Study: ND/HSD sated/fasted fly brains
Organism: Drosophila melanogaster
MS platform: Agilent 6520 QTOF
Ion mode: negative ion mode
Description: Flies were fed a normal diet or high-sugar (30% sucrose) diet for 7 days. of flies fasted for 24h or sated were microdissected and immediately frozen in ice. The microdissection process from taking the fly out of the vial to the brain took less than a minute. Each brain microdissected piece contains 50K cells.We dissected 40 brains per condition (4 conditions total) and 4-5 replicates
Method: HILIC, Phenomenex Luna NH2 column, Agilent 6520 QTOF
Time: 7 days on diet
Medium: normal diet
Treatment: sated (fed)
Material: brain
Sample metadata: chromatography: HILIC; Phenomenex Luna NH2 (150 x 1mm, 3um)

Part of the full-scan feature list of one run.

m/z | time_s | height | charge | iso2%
234.923 | 2094 | 1.5e3 | - | -
969.000 | 2094 | 1.1e3 | - | -
1042.041 | 2094 | 1.1e3 | - | -
261.060 | 2094 | 8.6e2 | - | -
370.867 | 2096 | 1.0e3 | - | -
193.054 | 2097 | 1.2e3 | - | -
293.892 | 2097 | 7.1e2 | - | -
272.881 | 2098 | 7.0e2 | - | -
212.076 | 2099 | 7.2e2 | - | -
312.904 | 2100 | 1.2e3 | - | -
253.017 | 2101 | 8.2e2 | - | -
227.201 | 2101 | 7.4e2 | - | -
253.021 | 2104 | 8.9e2 | - | -
356.994 | 2104 | 8.8e2 | - | -
235.183 | 2104 | 7.5e2 | - | -
314.904 | 2105 | 6.9e2 | - | -
312.907 | 2107 | 1.3e3 | - | -
500.836 | 2107 | 8.4e2 | - | -
285.099 | 2108 | 1.7e3 | - | -
247.047 | 2109 | 1.2e3 | - | -
209.067 | 2109 | 8.9e2 | - | -
457.832 | 2109 | 7.0e2 | - | -
150.935 | 2110 | 8.8e2 | - | -
294.890 | 2110 | 7.2e2 | - | -
270.880 | 2111 | 1.7e3 | - | -
247.052 | 2112 | 1.1e3 | - | -
177.041 | 2114 | 8.8e2 | - | -
259.919 | 2114 | 8.4e2 | - | -
257.923 | 2115 | 9.4e2 | - | -
249.022 | 2116 | 1.2e3 | - | -
199.170 | 2116 | 8.8e2 | - | -
186.973 | 2119 | 8.7e2 | - | -
247.046 | 2120 | 1.3e3 | - | -
358.875 | 2121 | 7.5e2 | - | -
254.904 | 2121 | 7.1e2 | - | -
138.938 | 2123 | 8.3e2 | - | -
150.936 | 2123 | 8.2e2 | - | -
115.078 | 2123 | 7.0e2 | - | -
283.262 | 2124 | 1.4e3 | - | -
794.008 | 2124 | 7.6e2 | - | -
